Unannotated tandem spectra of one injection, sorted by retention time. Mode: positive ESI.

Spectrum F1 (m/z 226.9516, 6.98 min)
79.0513 = 8, 83.0605 = 9, 90.9753 = 100, 91.0527 = 8, 95.0872 = 13, 148.0801 = 11, 158.9701 = 12, 166.0551 = 17, 198.1048 = 13, 198.1295 = 15

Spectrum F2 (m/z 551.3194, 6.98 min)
140.0737 = 8, 282.2844 = 6, 289.1599 = 6, 298.3474 = 9, 401.2237 = 6, 437.2581 = 9, 495.2547 = 23, 548.5190 = 6, 549.2799 = 8, 551.3194 = 100

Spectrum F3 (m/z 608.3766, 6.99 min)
200.9518 = 100, 226.9474 = 6, 285.0079 = 4, 336.9242 = 14, 404.9129 = 5, 407.2357 = 6, 552.3101 = 5, 605.4203 = 9, 608.3755 = 47

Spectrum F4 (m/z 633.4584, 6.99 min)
90.9769 = 21, 158.9649 = 27, 200.9559 = 6, 226.9522 = 83, 227.9524 = 13, 294.8755 = 7, 362.8559 = 13, 566.3425 = 11, 631.3558 = 6, 633.4612 = 100

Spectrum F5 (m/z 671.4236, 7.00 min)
128.9531 = 7, 158.9628 = 7, 200.9539 = 12, 226.9475 = 9, 279.1552 = 12, 360.2161 = 5, 407.2443 = 19, 615.3621 = 9, 669.4180 = 12, 671.4235 = 100

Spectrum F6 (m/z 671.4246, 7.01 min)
128.9545 = 11, 151.0725 = 5, 200.9514 = 10, 360.2139 = 41, 361.2180 = 11, 407.2398 = 62, 408.2409 = 10, 604.3885 = 6, 615.3608 = 9, 671.4214 = 100

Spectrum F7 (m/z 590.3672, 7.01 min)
151.0747 = 15, 158.9645 = 21, 184.8910 = 20, 252.8746 = 47, 266.1496 = 15, 279.1564 = 100, 280.1631 = 15, 407.2413 = 29, 587.5547 = 16, 590.3636 = 61

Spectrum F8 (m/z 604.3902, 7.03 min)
200.9551 = 4, 336.9267 = 1, 474.2519 = 2, 492.2614 = 2, 546.3124 = 1, 547.3150 = 1, 548.3255 = 14, 549.3327 = 5, 602.3740 = 6, 604.3908 = 100

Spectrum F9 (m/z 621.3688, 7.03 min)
393.9787 = 6, 415.9807 = 5, 455.9946 = 6, 476.0012 = 4, 477.9978 = 9, 519.2972 = 4, 521.3136 = 9, 540.0120 = 22, 558.0266 = 5, 621.3705 = 100

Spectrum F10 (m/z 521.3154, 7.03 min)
207.0650 = 3, 252.8845 = 4, 268.2993 = 2, 283.0274 = 2, 301.0145 = 2, 435.2405 = 8, 437.2650 = 2, 465.2514 = 13, 467.2627 = 7, 521.3140 = 100

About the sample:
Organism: Cutibacterium acnes
Mass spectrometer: maXis
Sample: medium: reinforced clostridial medium with bile salts; method: polar C18 reverse phase, positive ESI, maXis Q-ToF; material: bacterial culture; extract: methanol; strain: Propionibacterium acnes HL050PA1; time: 72 h anaerobic incubation
Title: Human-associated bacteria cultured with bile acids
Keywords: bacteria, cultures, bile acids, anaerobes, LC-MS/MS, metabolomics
